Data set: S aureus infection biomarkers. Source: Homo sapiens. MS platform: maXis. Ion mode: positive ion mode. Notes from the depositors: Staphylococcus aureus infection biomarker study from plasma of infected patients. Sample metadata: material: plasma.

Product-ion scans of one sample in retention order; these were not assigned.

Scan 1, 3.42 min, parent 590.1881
masses = np.array([106.0663,270.1214,271.0683,315.1400,352.1244,353.1293,387.1653,430.1022,431.1059,468.2220])
heights = np.array([17,16,17,24,100,23,22,79,18,46])

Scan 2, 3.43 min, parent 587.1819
masses = np.array([106.0656,160.0401,271.0693,333.0878,349.1148,352.1253,387.1659,403.1275,430.1034,468.2177])
heights = np.array([40,21,29,37,31,100,21,23,92,64])

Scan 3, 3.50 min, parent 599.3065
masses = np.array([86.0968,106.0685,147.0421,173.0680,181.0988,255.1067,263.1414,301.1182,389.1037,599.3044])
heights = np.array([2,5,3,3,2,2,3,4,2,100])

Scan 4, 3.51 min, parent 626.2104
masses = np.array([106.0649,333.0885,394.9725,477.9905,478.9897,540.0134,541.0068,622.0245,623.0319,624.0325])
heights = np.array([8,6,5,5,7,5,15,7,100,50])

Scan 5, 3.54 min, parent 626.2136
masses = np.array([333.0866,455.9909,478.9882,540.0059,541.0114,542.0095,559.0248,622.0256,623.0344,624.0366])
heights = np.array([6,6,8,7,21,8,8,7,100,49])

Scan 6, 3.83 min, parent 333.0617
masses = np.array([212.0974,213.1012,226.0738,227.1162,229.1008,240.0892,241.0964,242.1005,255.1090,283.1095])
heights = np.array([8,27,39,15,13,21,100,15,11,22])

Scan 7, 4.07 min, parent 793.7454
masses = np.array([183.1485,185.0921,211.1433,213.0871,214.0867,231.0613,284.1211,339.2022,514.1786,764.4310])
heights = np.array([26,17,21,100,16,14,39,25,17,12])

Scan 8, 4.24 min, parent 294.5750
masses = np.array([143.0807,160.0333,181.0331,199.0392,207.0128,208.0226,217.0489,218.0554,235.0598,246.0423])
heights = np.array([30,7,9,40,7,7,100,7,8,7])

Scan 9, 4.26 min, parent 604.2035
masses = np.array([223.0679,286.1190,328.1256,373.1446,445.1751,446.1739,494.2016,526.2261,527.2327,528.2307])
heights = np.array([19,8,26,41,19,12,21,100,42,8])

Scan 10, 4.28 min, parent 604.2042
masses = np.array([223.0685,326.1490,328.1263,373.1441,445.1680,494.2038,526.2267,527.2441,560.2222,604.2076])
heights = np.array([26,23,36,45,43,21,100,29,20,21])

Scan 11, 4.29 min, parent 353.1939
masses = np.array([131.0827,151.0726,154.0603,169.0851,182.0551,197.0813,198.0851,199.0806,247.9339,255.2081])
heights = np.array([3,9,20,15,10,100,12,4,5,3])

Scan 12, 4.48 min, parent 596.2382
masses = np.array([106.0643,144.0620,160.0412,172.0948,178.0877,201.0845,215.1009,259.0705,320.1609,333.0904])
heights = np.array([100,16,19,17,23,38,27,23,16,56])

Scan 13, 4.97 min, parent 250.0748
masses = np.array([115.0530,153.0711,154.0765,155.0840,158.0714,169.0636,170.0715,171.0764,185.0956,186.0975])
heights = np.array([10,13,14,8,15,8,40,6,100,20])

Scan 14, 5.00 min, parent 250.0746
masses = np.array([115.0537,153.0687,154.0772,155.0840,158.0723,169.0620,170.0722,171.0766,185.0963,186.1007])
heights = np.array([10,27,29,11,24,15,61,10,100,25])

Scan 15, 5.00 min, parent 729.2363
masses = np.array([275.0618,278.0435,323.0782,324.0856,341.0894,499.1465,500.1499,517.0809,517.1503,518.1528])
heights = np.array([6,8,57,16,8,33,7,7,100,29])

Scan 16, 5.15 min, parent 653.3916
masses = np.array([134.0963,176.1063,194.1169,218.1174,234.1126,236.1268,237.1311,293.1813,361.2101,362.2160])
heights = np.array([3,10,6,4,3,100,17,3,17,4])

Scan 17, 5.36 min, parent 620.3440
masses = np.array([202.0823,315.1681,393.9701,413.9771,415.9719,455.9848,475.9927,477.9881,540.0060,558.0152])
heights = np.array([11,12,24,13,14,19,22,40,100,38])

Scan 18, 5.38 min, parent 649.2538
masses = np.array([255.1144,256.1130,283.1458,299.1389,300.1462,301.1143,303.1279,326.1269,327.1280,384.1808])
heights = np.array([5,4,4,100,13,8,4,8,7,5])

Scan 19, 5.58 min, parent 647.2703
masses = np.array([190.0844,205.0959,255.1105,299.1368,300.1436,301.1182,327.1328,441.1682,443.1808,647.2728])
heights = np.array([5,5,7,100,26,9,11,16,10,24])

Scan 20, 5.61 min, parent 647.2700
masses = np.array([205.0960,255.1137,286.1273,287.1373,299.1388,300.1419,301.1190,441.1627,443.1821,647.2715])
heights = np.array([6,9,8,7,100,19,13,8,8,12])

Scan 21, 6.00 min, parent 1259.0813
masses = np.array([120.0785,136.0748,147.0769,248.1205,270.1460,288.1548,398.2031,416.2111,417.2164,440.2064])
heights = np.array([13,23,17,23,19,12,13,100,23,25])

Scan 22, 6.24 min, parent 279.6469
masses = np.array([104.1069,124.9989,172.9519,180.9574,181.0262,184.0725,190.9621,198.9682,216.9766,240.1001])
heights = np.array([18,59,16,12,15,100,57,20,45,27])

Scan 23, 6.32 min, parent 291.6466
masses = np.array([104.1051,125.0000,154.9405,180.9593,184.0726,190.9623,192.9573,198.9704,216.9787,228.9759])
heights = np.array([28,30,15,18,100,39,14,27,76,20])

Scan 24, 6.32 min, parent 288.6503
masses = np.array([104.1082,124.9993,184.0736,188.9232,214.9393,216.9775,237.9890,240.0978,256.0048,274.0127])
heights = np.array([16,26,75,21,83,21,28,18,100,27])

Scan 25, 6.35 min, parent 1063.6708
masses = np.array([104.1064,184.0722,502.3281,520.3384,521.3420,542.3201,544.3386,545.3421,546.3447,1063.6705])
heights = np.array([20,43,5,100,26,5,95,25,5,23])

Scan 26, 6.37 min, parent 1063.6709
masses = np.array([104.1064,184.0723,483.2465,520.3390,521.3415,542.3198,543.3250,544.3387,545.3411,1063.6698])
heights = np.array([39,66,18,100,27,39,12,96,24,11])

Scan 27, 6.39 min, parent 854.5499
masses = np.array([104.1066,184.0733,337.2733,483.2484,484.2530,485.2618,542.3215,543.3231,544.3265,854.5603])
heights = np.array([45,5,4,98,20,3,100,23,6,4])

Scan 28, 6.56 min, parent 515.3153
masses = np.array([104.1067,146.9809,184.0743,216.9784,240.0992,313.2737,459.2483,460.2523,478.3298,479.3314])
heights = np.array([55,19,9,9,6,35,100,5,16,4])

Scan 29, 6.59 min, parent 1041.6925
masses = np.array([104.1068,184.0731,478.3292,496.3405,497.3444,518.3227,546.3569,547.3599,548.3640,1041.6897])
heights = np.array([26,51,6,100,23,7,88,23,5,14])

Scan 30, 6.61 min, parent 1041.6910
masses = np.array([104.1071,184.0735,459.2481,496.3419,497.3435,518.3234,544.3373,546.3571,547.3644,1041.6871])
heights = np.array([51,100,19,71,17,35,37,71,14,13])

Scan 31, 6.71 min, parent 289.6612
masses = np.array([104.1073,124.9982,184.0732,188.9234,206.9353,214.9417,237.9911,256.0041,272.9928,274.0160])
heights = np.array([22,16,68,25,16,100,37,94,16,18])

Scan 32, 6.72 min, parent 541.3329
masses = np.array([104.1071,146.9827,184.0738,216.9810,339.2239,339.2906,475.2154,485.2655,486.2716,504.3474])
heights = np.array([54,17,16,8,5,29,10,100,6,14])

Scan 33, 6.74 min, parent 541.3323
masses = np.array([104.1063,146.9823,184.0733,216.9776,240.1017,339.2913,475.2142,485.2652,486.2689,504.3462])
heights = np.array([49,20,19,5,5,22,10,100,7,14])

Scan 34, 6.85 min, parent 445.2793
masses = np.array([141.0549,149.0596,151.0754,167.0701,169.0479,169.0833,195.0648,197.0804,223.0602,241.0704])
heights = np.array([21,31,35,44,37,16,100,22,60,19])

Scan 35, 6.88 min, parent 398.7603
masses = np.array([86.0968,124.9993,163.0151,184.0745,313.2008,319.2000,331.2137,337.2048,339.2185,357.2326])
heights = np.array([21,18,21,29,17,23,20,100,47,26])

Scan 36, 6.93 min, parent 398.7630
masses = np.array([124.9973,163.0138,184.0713,313.2078,319.1895,331.2176,337.2057,338.2045,339.2186,355.2161])
heights = np.array([19,40,35,16,17,23,100,28,68,19])

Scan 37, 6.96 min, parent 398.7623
masses = np.array([125.0006,163.0154,184.0717,264.2703,319.1888,331.2141,337.2035,338.2025,339.2188,357.2281])
heights = np.array([41,28,59,12,20,30,100,26,77,15])

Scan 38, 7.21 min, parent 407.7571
masses = np.array([124.9979,163.0130,184.0728,189.0082,203.0178,262.2512,264.2685,265.2719,333.1460,335.1654])
heights = np.array([16,11,100,7,7,14,20,7,8,14])

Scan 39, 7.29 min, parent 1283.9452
masses = np.array([104.1048,184.0721,185.0750,524.3711,525.3703,758.5624,759.5743,760.5846,761.5887,780.5541])
heights = np.array([7,100,5,33,10,12,6,13,5,4])

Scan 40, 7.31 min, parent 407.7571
masses = np.array([86.0942,98.9836,124.9995,163.0148,184.0724,185.0722,188.9967,262.2522,264.2684,335.1665])
heights = np.array([8,7,16,17,100,6,6,17,33,9])

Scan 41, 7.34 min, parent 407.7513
masses = np.array([86.0923,109.0991,124.9990,163.0166,184.0722,262.2552,264.2669,333.1541,334.1689,335.1675])
heights = np.array([10,7,11,21,100,8,35,8,12,15])

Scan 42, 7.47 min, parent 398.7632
masses = np.array([163.0138,184.0727,185.0770,319.1889,321.2102,331.2155,337.2048,338.2094,339.2195,357.2283])
heights = np.array([28,57,9,21,11,24,100,13,64,10])

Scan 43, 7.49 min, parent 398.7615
masses = np.array([124.9981,163.0155,184.0733,264.2715,319.1927,331.2155,337.2046,338.2045,339.2213,357.2325])
heights = np.array([12,31,68,15,17,16,100,11,61,13])

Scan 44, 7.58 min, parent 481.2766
masses = np.array([109.0977,223.0594,224.0598,225.0432,227.0323,299.0649,300.0612,425.2252,479.2646,481.2769])
heights = np.array([7,22,7,35,10,35,16,10,12,100])

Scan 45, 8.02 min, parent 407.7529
masses = np.array([124.9998,163.0144,174.9866,184.0727,185.0755,189.0053,203.0199,262.2482,264.2671,265.2707])
heights = np.array([10,17,5,100,8,7,4,5,29,9])

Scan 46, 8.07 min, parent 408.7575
masses = np.array([124.9996,130.9996,140.9860,163.0151,174.9901,184.0721,185.0106,185.0742,189.0053,264.2679])
heights = np.array([11,6,5,17,7,100,7,6,12,40])

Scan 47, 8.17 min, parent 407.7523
masses = np.array([124.9982,163.0179,174.9908,181.0254,184.0723,185.0095,185.0765,189.0075,262.2508,264.2691])
heights = np.array([9,13,6,8,100,8,10,9,9,25])

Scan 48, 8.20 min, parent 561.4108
masses = np.array([184.0750,251.1367,281.1671,337.2334,339.2479,543.4123,559.1292,559.4052,561.4112])
heights = np.array([6,3,6,11,11,3,4,13,100])

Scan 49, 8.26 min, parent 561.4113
masses = np.array([184.0711,284.1966,337.2262,339.2483,543.4061,544.4071,559.1279,559.3874,559.4192,561.4114])
heights = np.array([5,2,4,4,4,3,7,4,3,100])

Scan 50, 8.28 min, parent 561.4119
masses = np.array([167.0680,184.0675,281.1651,283.1837,339.2526,360.1868,559.1140,559.4029,559.4575,561.4104])
heights = np.array([4,7,8,7,13,3,4,4,4,100])

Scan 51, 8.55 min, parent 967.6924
masses = np.array([147.0491,173.1535,184.0708,191.0704,227.1539,324.9902,502.3199,517.4072,569.3572,967.6931])
heights = np.array([3,3,4,2,2,2,2,2,2,100])

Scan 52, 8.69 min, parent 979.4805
masses = np.array([133.0853,145.0670,147.0454,184.0721,189.0953,191.0730,192.0774,405.9066,577.5076,979.4780])
heights = np.array([4,2,5,6,3,5,2,3,2,100])

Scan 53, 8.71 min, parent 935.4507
masses = np.array([145.0622,147.0450,184.0727,191.0720,206.0578,279.1243,305.9791,306.9777,307.9873,935.4487])
heights = np.array([3,6,3,4,2,2,20,4,3,100])

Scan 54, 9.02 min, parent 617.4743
masses = np.array([264.2580,335.2213,337.2331,338.2361,339.2519,415.9709,477.9838,540.0071,615.4513,617.4729])
heights = np.array([8,10,48,20,51,8,12,31,12,100])

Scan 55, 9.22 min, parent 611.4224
masses = np.array([107.0868,225.0249,262.2489,282.2759,310.3104,355.0739,564.4067,611.4244])
heights = np.array([5,10,6,7,6,9,7,100])

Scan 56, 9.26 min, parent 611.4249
masses = np.array([173.1502,174.1616,189.1613,299.3052,429.2904,595.4762,611.4269])
heights = np.array([3,5,3,6,3,2,100])

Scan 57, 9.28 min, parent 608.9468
masses = np.array([173.1479,282.2781,313.2196])
heights = np.array([90,100,52])

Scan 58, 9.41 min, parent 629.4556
masses = np.array([115.1104,117.0913,173.1524,231.1919,311.2200,369.2654,371.2434,429.2840,487.3211,543.3898])
heights = np.array([33,41,100,17,34,17,24,29,16,16])

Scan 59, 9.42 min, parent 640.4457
masses = np.array([79.0558,115.1089,173.1419,174.1540,207.1033,311.2974,332.2042,369.2692,563.3890,640.4471])
heights = np.array([1,1,2,1,1,1,1,1,1,100])

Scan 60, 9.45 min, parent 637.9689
masses = np.array([173.1540,310.3133,371.2263,429.2819])
heights = np.array([100,57,44,75])

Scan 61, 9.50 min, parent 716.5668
masses = np.array([184.0721,252.2678,253.2681,264.2674,265.2707,272.2563,282.2777,506.4919,518.4927,536.5089])
heights = np.array([40,22,5,100,23,5,13,10,13,7])

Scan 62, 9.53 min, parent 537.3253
masses = np.array([253.0416,254.0451,281.2943,282.2779,309.1065,310.1037,327.1115,365.1660,366.1741,499.2661])
heights = np.array([81,19,14,51,100,17,14,82,22,15])

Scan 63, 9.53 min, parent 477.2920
masses = np.array([147.1185,184.0426,252.7688,253.0419,254.0506,271.0546,309.1050,310.1101,365.1850])
heights = np.array([13,5,6,100,12,9,9,9,8])

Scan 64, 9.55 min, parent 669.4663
masses = np.array([147.0925,173.1533,184.0742,233.1759,299.0653,311.2282,355.0768,371.2365,372.2405,669.4667])
heights = np.array([1,5,2,1,2,2,1,2,2,100])

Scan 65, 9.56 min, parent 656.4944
masses = np.array([115.1129,117.0914,173.1547,231.1938,233.1727,369.2538,371.2368,429.2805,543.3809,601.4207])
heights = np.array([45,39,100,28,28,24,37,25,27,19])

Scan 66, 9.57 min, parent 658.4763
masses = np.array([115.1097,117.0907,173.1523,231.1986,311.2151,371.2386,427.3009,429.2836,445.3147,487.3237])
heights = np.array([27,28,100,15,17,26,20,35,21,18])

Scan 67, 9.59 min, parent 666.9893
masses = np.array([115.1151,117.0926,173.1545,227.0569,239.0909,299.0593,359.0271,360.0337,369.2631,503.3605])
heights = np.array([30,31,100,29,30,29,45,31,29,28])

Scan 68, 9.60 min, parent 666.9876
masses = np.array([115.1106,173.1519,239.0981,255.1496,285.0048,311.2925,355.0659,485.3503,503.3490,619.4216])
heights = np.array([25,100,17,17,19,16,19,21,20,16])

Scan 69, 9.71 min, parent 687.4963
masses = np.array([115.1123,117.0896,173.1519,231.1958,311.2160,313.1943,369.2576,371.2412,387.2707,429.2864])
heights = np.array([23,23,100,28,16,15,22,21,15,18])

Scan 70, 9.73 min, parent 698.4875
masses = np.array([173.1500,252.2683,264.2662,265.2693,266.2816,282.2803,502.4947,520.5098,682.5618,698.4876])
heights = np.array([2,1,11,1,1,3,1,1,1,100])

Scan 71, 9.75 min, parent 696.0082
masses = np.array([101.0602,115.1103,173.1519,264.2643,282.2730,311.2277,371.2339,485.3648,488.3223,619.4374])
heights = np.array([21,38,100,28,19,20,23,18,27,25])

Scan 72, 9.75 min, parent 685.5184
masses = np.array([115.1095,173.1534,231.1956,233.1731,255.1548,311.2167,369.2579,371.2365,429.2835,487.3240])
heights = np.array([28,100,20,14,15,20,23,15,24,18])

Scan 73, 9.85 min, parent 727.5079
masses = np.array([86.0924,147.0367,173.1527,184.0767,232.1991,369.2564,545.3730,698.5014,723.5682,727.5113])
heights = np.array([2,2,3,5,2,2,2,2,2,100])

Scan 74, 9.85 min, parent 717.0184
masses = np.array([115.1097,117.0906,173.1527,174.1574,184.0710,231.1948,255.1562,371.2403,429.2831,485.3449])
heights = np.array([20,25,100,21,80,19,25,22,25,19])

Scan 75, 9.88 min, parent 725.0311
masses = np.array([115.1102,117.0923,173.1503,184.0726,185.1351,231.1962,331.2026,371.2373,387.2632,485.3282])
heights = np.array([78,38,100,23,49,25,26,28,27,26])

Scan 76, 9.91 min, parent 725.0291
masses = np.array([115.1085,158.1281,173.1574,174.1586,184.0539,184.0728,231.1884,311.2173,495.2744,561.4016])
heights = np.array([65,40,100,31,33,66,31,30,37,31])

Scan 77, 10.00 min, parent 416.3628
masses = np.array([122.0725,150.0669,151.0747,152.0810,164.0826,177.0892,191.1044,192.1094,205.1218,416.3633])
heights = np.array([6,18,100,10,3,9,27,4,3,17])

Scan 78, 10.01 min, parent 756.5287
masses = np.array([184.0721,185.0755,756.5287])
heights = np.array([100,3,32])

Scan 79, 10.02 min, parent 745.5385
masses = np.array([115.1124,117.0907,173.1528,184.0715,231.1919,252.2687,264.2675,265.2690,429.2818,445.3029])
heights = np.array([14,6,32,100,13,6,23,6,7,6])

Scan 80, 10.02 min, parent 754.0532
masses = np.array([147.0433,173.1529,184.0733,214.1507,231.1914,233.1685,361.2779,369.2554,387.2754,429.2802])
heights = np.array([21,49,100,10,13,12,12,15,11,18])

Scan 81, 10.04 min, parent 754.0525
masses = np.array([115.1090,117.0889,147.0460,173.1526,184.0723,231.1945,313.2039,371.2328,543.3660,752.5496])
heights = np.array([9,9,8,14,100,10,11,22,6,7])

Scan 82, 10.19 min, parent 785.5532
masses = np.array([124.9988,146.9809,184.0727,185.0770,785.5490])
heights = np.array([2,3,100,6,43])

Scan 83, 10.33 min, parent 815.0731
masses = np.array([147.0439,148.0413,173.1548,184.0733,185.0754,239.0938,311.2183,355.0724,812.6161,815.0735])
heights = np.array([7,3,9,100,10,4,3,4,5,59])

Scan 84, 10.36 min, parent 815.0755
masses = np.array([89.0601,145.0645,147.0454,173.1510,184.0727,185.0761,191.0691,231.2022,812.6069,815.0698])
heights = np.array([5,4,6,6,100,12,6,3,4,87])

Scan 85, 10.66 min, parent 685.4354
masses = np.array([685.0491,685.2324,685.2801,685.4361])
heights = np.array([1,1,1,100])

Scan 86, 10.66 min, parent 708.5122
masses = np.array([439.2024,495.2657,496.2690,497.2746,551.3298,552.3310,607.3872,608.3929,663.4521,664.4523])
heights = np.array([24,92,23,12,93,58,100,55,56,36])

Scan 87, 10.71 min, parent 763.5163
masses = np.array([86.0930,101.0718,184.0713,185.0773,221.1164,748.8513])
heights = np.array([7,28,100,12,5,4])

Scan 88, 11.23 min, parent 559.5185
masses = np.array([559.3762,559.5135])
heights = np.array([3,100])

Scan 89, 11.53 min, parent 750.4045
masses = np.array([307.1557,693.3347,709.3803,710.3926,711.3817,712.3940,750.4111])
heights = np.array([6,8,100,41,76,15,5])

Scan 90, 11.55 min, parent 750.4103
masses = np.array([256.9077,709.3792,710.3813,711.2888,711.3864,712.3767,713.3851,750.4053])
heights = np.array([3,100,36,3,40,12,3,4])

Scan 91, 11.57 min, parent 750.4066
masses = np.array([709.2746,709.3784,710.3887,711.3799,712.3898,713.3815])
heights = np.array([5,100,38,40,16,5])

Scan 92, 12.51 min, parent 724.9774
masses = np.array([582.0176,602.0258,681.9561,683.9529,701.9637,702.9619,703.9606,711.9515,713.9626,724.9760])
heights = np.array([11,8,19,34,100,15,54,13,11,7])
